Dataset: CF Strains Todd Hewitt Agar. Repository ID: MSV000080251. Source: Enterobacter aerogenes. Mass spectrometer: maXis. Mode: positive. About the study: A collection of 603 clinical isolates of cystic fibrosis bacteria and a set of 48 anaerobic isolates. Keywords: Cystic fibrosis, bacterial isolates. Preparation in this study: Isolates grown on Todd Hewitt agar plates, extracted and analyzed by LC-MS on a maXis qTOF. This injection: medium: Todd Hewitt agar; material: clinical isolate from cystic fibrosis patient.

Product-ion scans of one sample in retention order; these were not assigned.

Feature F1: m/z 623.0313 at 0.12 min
| MZ | abundance |
| --- | --- |
| 288.965 | 424 |
| 364.968 | 556 |
| 373.954 | 367 |
| 457.008 | 462 |
| 477.982 | 303 |
| 493.257 | 443 |
| 495.848 | 487 |
| 540.002 | 847 |
| 558.019 | 974 |
| 623.038 | 999 |

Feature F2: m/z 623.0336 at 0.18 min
| MZ | abundance |
| --- | --- |
| 232.922 | 275 |
| 256.926 | 279 |
| 330.876 | 308 |
| 351.950 | 287 |
| 393.976 | 383 |
| 415.973 | 191 |
| 454.462 | 345 |
| 477.996 | 462 |
| 539.997 | 633 |
| 540.086 | 279 |
| 623.029 | 999 |

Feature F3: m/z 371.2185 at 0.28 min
| MZ | abundance |
| --- | --- |
| 96.075 | 69 |
| 97.032 | 45 |
| 118.080 | 563 |
| 119.085 | 63 |
| 125.062 | 59 |
| 136.040 | 53 |
| 140.061 | 274 |
| 167.107 | 92 |
| 176.057 | 48 |
| 180.890 | 50 |
| 184.098 | 58 |
| 184.967 | 60 |
| 191.066 | 68 |
| 194.016 | 45 |
| 194.119 | 192 |
| 195.102 | 999 |
| 196.104 | 193 |
| 254.146 | 879 |
| 255.150 | 78 |
| 256.149 | 47 |
| 257.088 | 78 |

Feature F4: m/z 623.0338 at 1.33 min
| MZ | abundance |
| --- | --- |
| 87.977 | 654 |
| 212.924 | 666 |
| 261.139 | 826 |
| 281.990 | 678 |
| 301.050 | 654 |
| 310.869 | 716 |
| 348.189 | 703 |
| 356.173 | 777 |
| 393.961 | 999 |
| 413.988 | 728 |
| 437.955 | 641 |
| 457.980 | 691 |
| 465.054 | 777 |
| 476.996 | 826 |
| 477.989 | 863 |
| 478.238 | 716 |
| 478.966 | 863 |
| 481.125 | 629 |
| 492.097 | 728 |
| 540.006 | 999 |
| 558.009 | 678 |
| 623.031 | 764 |

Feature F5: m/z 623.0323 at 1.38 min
| MZ | abundance |
| --- | --- |
| 125.996 | 441 |
| 179.091 | 420 |
| 186.968 | 564 |
| 267.035 | 369 |
| 285.967 | 376 |
| 307.960 | 376 |
| 339.095 | 514 |
| 366.158 | 420 |
| 395.967 | 449 |
| 399.098 | 376 |
| 416.977 | 391 |
| 425.199 | 398 |
| 457.978 | 434 |
| 475.582 | 456 |
| 477.993 | 615 |
| 495.061 | 521 |
| 540.005 | 500 |
| 554.241 | 376 |
| 558.021 | 919 |
| 559.015 | 384 |
| 567.309 | 384 |
| 623.030 | 999 |

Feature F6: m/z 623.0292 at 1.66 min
| MZ | abundance |
| --- | --- |
| 99.092 | 420 |
| 154.079 | 448 |
| 162.059 | 379 |
| 167.947 | 379 |
| 263.022 | 399 |
| 311.946 | 613 |
| 326.170 | 351 |
| 332.944 | 413 |
| 343.955 | 413 |
| 353.946 | 496 |
| 360.021 | 365 |
| 381.334 | 434 |
| 382.348 | 379 |
| 382.935 | 427 |
| 455.984 | 799 |
| 478.069 | 399 |
| 497.500 | 413 |
| 540.006 | 730 |
| 541.024 | 379 |
| 543.264 | 379 |
| 558.061 | 503 |
| 623.036 | 999 |

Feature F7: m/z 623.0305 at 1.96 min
| MZ | abundance |
| --- | --- |
| 174.978 | 410 |
| 189.129 | 390 |
| 215.068 | 404 |
| 258.100 | 371 |
| 265.099 | 437 |
| 269.937 | 384 |
| 282.120 | 417 |
| 290.920 | 337 |
| 314.176 | 423 |
| 332.998 | 337 |
| 391.977 | 404 |
| 393.966 | 463 |
| 393.991 | 371 |
| 400.676 | 569 |
| 408.951 | 324 |
| 433.527 | 344 |
| 447.836 | 331 |
| 465.182 | 423 |
| 492.895 | 589 |
| 538.147 | 351 |
| 540.005 | 496 |
| 623.030 | 999 |

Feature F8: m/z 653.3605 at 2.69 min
| MZ | abundance |
| --- | --- |
| 116.882 | 172 |
| 129.104 | 875 |
| 130.104 | 187 |
| 148.061 | 192 |
| 169.135 | 381 |
| 195.080 | 189 |
| 197.125 | 345 |
| 231.125 | 177 |
| 240.136 | 211 |
| 244.126 | 345 |
| 286.176 | 355 |
| 338.165 | 256 |
| 351.164 | 434 |
| 368.191 | 374 |
| 369.193 | 256 |
| 428.191 | 185 |
| 465.237 | 254 |
| 510.272 | 180 |
| 536.322 | 189 |
| 564.314 | 637 |
| 565.295 | 268 |
| 653.360 | 999 |

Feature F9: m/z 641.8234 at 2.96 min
| MZ | abundance |
| --- | --- |
| 217.118 | 193 |
| 226.118 | 59 |
| 235.121 | 48 |
| 269.106 | 94 |
| 314.172 | 999 |
| 315.175 | 197 |
| 380.169 | 52 |
| 380.671 | 51 |
| 397.165 | 139 |
| 428.698 | 40 |
| 471.241 | 77 |
| 472.239 | 174 |
| 473.236 | 50 |
| 485.238 | 104 |
| 485.739 | 70 |
| 524.299 | 52 |
| 533.765 | 59 |
| 534.270 | 54 |
| 573.315 | 43 |
| 631.280 | 55 |
| 641.820 | 264 |

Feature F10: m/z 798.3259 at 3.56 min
| MZ | abundance |
| --- | --- |
| 129.106 | 59 |
| 203.102 | 58 |
| 204.103 | 59 |
| 236.096 | 60 |
| 244.127 | 87 |
| 301.156 | 57 |
| 312.185 | 75 |
| 326.211 | 55 |
| 340.150 | 104 |
| 351.204 | 92 |
| 411.184 | 209 |
| 412.193 | 62 |
| 441.244 | 68 |
| 459.187 | 116 |
| 460.186 | 61 |
| 494.228 | 53 |
| 496.278 | 98 |
| 554.342 | 56 |
| 574.257 | 56 |
| 711.284 | 55 |
| 780.369 | 56 |
| 798.327 | 999 |

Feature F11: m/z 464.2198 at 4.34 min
| MZ | abundance |
| --- | --- |
| 120.082 | 89 |
| 136.077 | 171 |
| 141.111 | 100 |
| 160.101 | 89 |
| 235.096 | 90 |
| 250.149 | 100 |
| 266.169 | 101 |
| 284.148 | 94 |
| 296.172 | 100 |
| 296.969 | 94 |
| 304.103 | 100 |
| 310.210 | 87 |
| 333.154 | 135 |
| 350.255 | 104 |
| 372.135 | 96 |
| 407.674 | 999 |
| 408.183 | 366 |
| 408.373 | 105 |
| 408.675 | 153 |
| 415.196 | 115 |
| 416.167 | 105 |
| 464.219 | 206 |

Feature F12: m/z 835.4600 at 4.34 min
| MZ | abundance |
| --- | --- |
| 136.076 | 201 |
| 229.158 | 587 |
| 244.127 | 469 |
| 245.116 | 221 |
| 292.130 | 447 |
| 360.200 | 226 |
| 421.177 | 570 |
| 530.300 | 206 |
| 617.292 | 294 |
| 624.874 | 389 |
| 625.378 | 309 |
| 626.380 | 231 |
| 628.357 | 186 |
| 664.589 | 186 |
| 669.827 | 233 |
| 687.507 | 198 |
| 709.611 | 193 |
| 730.373 | 291 |
| 731.374 | 266 |
| 732.386 | 218 |
| 769.386 | 216 |
| 835.461 | 999 |

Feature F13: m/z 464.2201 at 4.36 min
| MZ | abundance |
| --- | --- |
| 120.096 | 133 |
| 137.081 | 143 |
| 170.059 | 133 |
| 193.101 | 139 |
| 230.112 | 268 |
| 239.143 | 126 |
| 250.153 | 133 |
| 258.100 | 139 |
| 264.136 | 126 |
| 276.117 | 150 |
| 320.964 | 131 |
| 336.195 | 145 |
| 358.142 | 373 |
| 373.168 | 148 |
| 377.115 | 141 |
| 407.190 | 152 |
| 407.673 | 999 |
| 408.172 | 797 |
| 408.682 | 160 |
| 412.764 | 141 |
| 417.195 | 135 |
| 441.186 | 137 |

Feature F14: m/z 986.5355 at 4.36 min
| MZ | abundance |
| --- | --- |
| 230.120 | 125 |
| 233.903 | 127 |
| 235.142 | 127 |
| 245.135 | 149 |
| 365.221 | 234 |
| 366.217 | 127 |
| 383.231 | 151 |
| 428.207 | 202 |
| 476.737 | 155 |
| 480.281 | 570 |
| 481.282 | 232 |
| 568.916 | 127 |
| 609.340 | 176 |
| 627.345 | 127 |
| 692.244 | 134 |
| 694.762 | 138 |
| 724.403 | 391 |
| 725.400 | 247 |
| 804.904 | 134 |
| 871.480 | 128 |
| 984.484 | 283 |
| 986.533 | 999 |

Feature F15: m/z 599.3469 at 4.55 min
| MZ | abundance |
| --- | --- |
| 136.076 | 210 |
| 147.006 | 127 |
| 156.072 | 129 |
| 197.794 | 135 |
| 229.150 | 214 |
| 245.129 | 135 |
| 268.199 | 135 |
| 331.161 | 214 |
| 341.155 | 125 |
| 395.263 | 305 |
| 397.247 | 150 |
| 414.659 | 142 |
| 426.226 | 144 |
| 436.957 | 135 |
| 457.522 | 140 |
| 465.028 | 140 |
| 473.277 | 999 |
| 474.274 | 309 |
| 496.307 | 127 |
| 509.270 | 131 |
| 528.277 | 133 |
| 572.339 | 180 |

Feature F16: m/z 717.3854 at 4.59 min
| MZ | abundance |
| --- | --- |
| 84.048 | 184 |
| 166.089 | 169 |
| 200.137 | 278 |
| 211.149 | 176 |
| 244.131 | 219 |
| 245.111 | 999 |
| 246.120 | 142 |
| 296.186 | 159 |
| 312.961 | 148 |
| 342.182 | 178 |
| 344.176 | 270 |
| 361.191 | 144 |
| 409.208 | 255 |
| 417.737 | 144 |
| 508.276 | 326 |
| 509.276 | 190 |
| 510.273 | 178 |
| 511.938 | 169 |
| 579.372 | 201 |
| 583.326 | 468 |
| 608.353 | 209 |
| 683.401 | 263 |

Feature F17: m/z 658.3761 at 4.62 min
| MZ | abundance |
| --- | --- |
| 148.063 | 103 |
| 167.118 | 113 |
| 211.143 | 110 |
| 229.153 | 107 |
| 230.117 | 87 |
| 237.754 | 73 |
| 245.113 | 999 |
| 246.114 | 108 |
| 288.162 | 71 |
| 310.147 | 82 |
| 314.187 | 101 |
| 342.178 | 96 |
| 344.180 | 194 |
| 376.208 | 77 |
| 410.736 | 125 |
| 455.264 | 232 |
| 472.284 | 87 |
| 474.283 | 137 |
| 523.810 | 84 |
| 554.356 | 94 |
| 583.325 | 315 |
| 584.323 | 214 |

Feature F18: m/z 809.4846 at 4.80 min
| MZ | abundance |
| --- | --- |
| 209.101 | 62 |
| 229.153 | 122 |
| 281.187 | 64 |
| 342.176 | 89 |
| 376.214 | 75 |
| 390.224 | 65 |
| 421.285 | 63 |
| 427.719 | 68 |
| 461.276 | 65 |
| 472.725 | 61 |
| 473.277 | 999 |
| 473.451 | 64 |
| 474.082 | 68 |
| 474.279 | 337 |
| 474.797 | 85 |
| 475.231 | 68 |
| 475.277 | 108 |
| 550.311 | 66 |
| 572.341 | 233 |
| 608.367 | 72 |
| 622.873 | 66 |
| 762.066 | 92 |

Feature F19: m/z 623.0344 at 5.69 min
| MZ | abundance |
| --- | --- |
| 147.115 | 302 |
| 197.149 | 308 |
| 200.139 | 378 |
| 221.130 | 343 |
| 249.019 | 343 |
| 309.210 | 331 |
| 311.971 | 337 |
| 313.145 | 319 |
| 351.052 | 279 |
| 388.903 | 302 |
| 408.892 | 337 |
| 409.161 | 273 |
| 436.410 | 302 |
| 456.902 | 273 |
| 464.905 | 325 |
| 483.112 | 308 |
| 496.176 | 285 |
| 534.732 | 279 |
| 563.254 | 302 |
| 587.283 | 331 |
| 621.416 | 999 |
| 623.039 | 482 |

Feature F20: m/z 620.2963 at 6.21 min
| MZ | abundance |
| --- | --- |
| 93.070 | 264 |
| 107.048 | 250 |
| 150.139 | 338 |
| 159.021 | 273 |
| 227.129 | 324 |
| 270.114 | 296 |
| 292.985 | 287 |
| 297.699 | 351 |
| 299.257 | 426 |
| 315.883 | 264 |
| 325.276 | 999 |
| 327.251 | 305 |
| 349.868 | 301 |
| 367.063 | 259 |
| 369.941 | 282 |
| 395.978 | 287 |
| 437.194 | 273 |
| 457.977 | 282 |
| 465.203 | 314 |
| 469.023 | 259 |
| 471.062 | 254 |
| 517.002 | 254 |

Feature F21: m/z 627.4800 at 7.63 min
| MZ | abundance |
| --- | --- |
| 93.087 | 112 |
| 164.923 | 122 |
| 180.896 | 112 |
| 181.078 | 124 |
| 200.155 | 132 |
| 250.920 | 102 |
| 254.076 | 114 |
| 283.120 | 94 |
| 303.178 | 98 |
| 316.191 | 146 |
| 320.924 | 94 |
| 325.234 | 999 |
| 326.239 | 224 |
| 329.205 | 118 |
| 334.978 | 112 |
| 341.019 | 100 |
| 408.843 | 118 |
| 415.206 | 114 |
| 459.203 | 140 |
| 505.009 | 104 |
| 528.995 | 122 |
| 624.365 | 92 |

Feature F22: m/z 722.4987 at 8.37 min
| MZ | abundance |
| --- | --- |
| 163.146 | 195 |
| 208.127 | 145 |
| 295.302 | 192 |
| 305.247 | 145 |
| 352.180 | 154 |
| 369.218 | 180 |
| 409.372 | 148 |
| 416.312 | 139 |
| 458.772 | 148 |
| 496.271 | 148 |
| 519.748 | 183 |
| 551.333 | 411 |
| 552.327 | 245 |
| 577.503 | 186 |
| 579.518 | 177 |
| 607.392 | 553 |
| 663.448 | 192 |
| 685.359 | 192 |
| 685.433 | 999 |
| 685.515 | 269 |
| 686.435 | 230 |
| 703.463 | 142 |

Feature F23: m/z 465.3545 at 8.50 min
| MZ | abundance |
| --- | --- |
| 86.094 | 59 |
| 132.105 | 85 |
| 135.006 | 151 |
| 136.010 | 65 |
| 165.005 | 59 |
| 218.157 | 68 |
| 238.132 | 50 |
| 239.238 | 74 |
| 242.756 | 50 |
| 253.098 | 77 |
| 311.298 | 190 |
| 312.299 | 74 |
| 323.204 | 57 |
| 353.235 | 88 |
| 354.229 | 46 |
| 355.247 | 55 |
| 361.199 | 67 |
| 368.357 | 61 |
| 369.360 | 67 |
| 413.370 | 63 |
| 461.285 | 62 |
| 465.355 | 999 |

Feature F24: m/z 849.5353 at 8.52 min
| MZ | abundance |
| --- | --- |
| 140.967 | 100 |
| 317.263 | 105 |
| 351.238 | 87 |
| 353.265 | 199 |
| 354.266 | 98 |
| 381.299 | 87 |
| 409.479 | 98 |
| 423.327 | 98 |
| 433.101 | 110 |
| 465.349 | 156 |
| 503.424 | 94 |
| 516.348 | 123 |
| 519.125 | 87 |
| 519.261 | 999 |
| 520.266 | 265 |
| 521.238 | 103 |
| 521.286 | 87 |
| 521.333 | 101 |
| 597.516 | 94 |
| 647.193 | 107 |
| 685.438 | 133 |
| 721.122 | 100 |

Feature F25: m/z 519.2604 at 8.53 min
| MZ | abundance |
| --- | --- |
| 107.059 | 102 |
| 134.016 | 102 |
| 161.094 | 138 |
| 187.179 | 129 |
| 250.042 | 95 |
| 250.155 | 106 |
| 251.042 | 97 |
| 253.043 | 121 |
| 301.137 | 138 |
| 307.097 | 226 |
| 308.118 | 176 |
| 315.202 | 93 |
| 363.169 | 351 |
| 364.180 | 87 |
| 372.246 | 80 |
| 405.209 | 97 |
| 410.166 | 87 |
| 465.341 | 83 |
| 501.316 | 97 |
| 516.357 | 203 |
| 517.365 | 135 |
| 519.259 | 999 |

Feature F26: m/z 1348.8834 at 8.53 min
| MZ | abundance |
| --- | --- |
| 155.871 | 51 |
| 417.169 | 75 |
| 435.064 | 83 |
| 591.418 | 67 |
| 594.802 | 59 |
| 634.521 | 59 |
| 663.452 | 86 |
| 664.450 | 61 |
| 685.436 | 999 |
| 685.553 | 105 |
| 686.437 | 390 |
| 687.440 | 85 |
| 703.417 | 55 |
| 803.318 | 64 |
| 808.809 | 58 |
| 904.138 | 58 |
| 960.392 | 55 |
| 1022.020 | 62 |
| 1097.261 | 74 |
| 1282.137 | 64 |
| 1348.865 | 197 |
| 1348.886 | 161 |

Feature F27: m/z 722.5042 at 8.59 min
| MZ | abundance |
| --- | --- |
| 99.092 | 54 |
| 164.926 | 54 |
| 242.848 | 61 |
| 299.052 | 54 |
| 339.918 | 65 |
| 452.006 | 60 |
| 495.263 | 100 |
| 551.331 | 93 |
| 552.319 | 89 |
| 579.531 | 84 |
| 607.397 | 142 |
| 608.394 | 61 |
| 663.458 | 59 |
| 665.454 | 63 |
| 673.716 | 57 |
| 675.518 | 54 |
| 680.741 | 58 |
| 685.434 | 999 |
| 685.520 | 127 |
| 685.555 | 59 |
| 686.434 | 223 |
| 702.452 | 57 |

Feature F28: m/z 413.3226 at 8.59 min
| MZ | abundance |
| --- | --- |
| 86.096 | 100 |
| 107.046 | 72 |
| 136.116 | 115 |
| 147.115 | 80 |
| 149.028 | 80 |
| 163.149 | 158 |
| 172.063 | 139 |
| 190.046 | 104 |
| 237.017 | 90 |
| 269.020 | 88 |
| 285.241 | 100 |
| 314.214 | 74 |
| 325.122 | 51 |
| 328.093 | 115 |
| 331.219 | 59 |
| 335.218 | 113 |
| 352.356 | 63 |
| 353.372 | 80 |
| 358.156 | 117 |
| 369.228 | 119 |
| 371.164 | 123 |
| 413.322 | 999 |

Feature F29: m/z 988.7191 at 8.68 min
| MZ | abundance |
| --- | --- |
| 56.931 | 106 |
| 233.183 | 99 |
| 242.282 | 95 |
| 243.125 | 90 |
| 244.161 | 118 |
| 279.160 | 95 |
| 282.856 | 110 |
| 300.281 | 95 |
| 323.129 | 99 |
| 325.270 | 999 |
| 326.277 | 239 |
| 328.977 | 103 |
| 578.505 | 90 |
| 656.410 | 99 |
| 663.447 | 86 |
| 685.439 | 401 |
| 686.444 | 217 |
| 688.477 | 92 |
| 703.402 | 101 |
| 732.549 | 90 |
| 749.932 | 88 |
| 839.910 | 82 |

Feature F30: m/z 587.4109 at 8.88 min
| MZ | abundance |
| --- | --- |
| 129.053 | 135 |
| 133.068 | 114 |
| 158.015 | 102 |
| 160.119 | 114 |
| 184.983 | 96 |
| 203.130 | 129 |
| 228.137 | 139 |
| 235.127 | 143 |
| 240.247 | 112 |
| 249.100 | 116 |
| 262.142 | 255 |
| 273.101 | 108 |
| 275.066 | 154 |
| 281.151 | 100 |
| 311.219 | 102 |
| 335.251 | 125 |
| 372.166 | 127 |
| 389.341 | 104 |
| 414.923 | 96 |
| 455.318 | 270 |
| 499.075 | 104 |
| 587.408 | 999 |
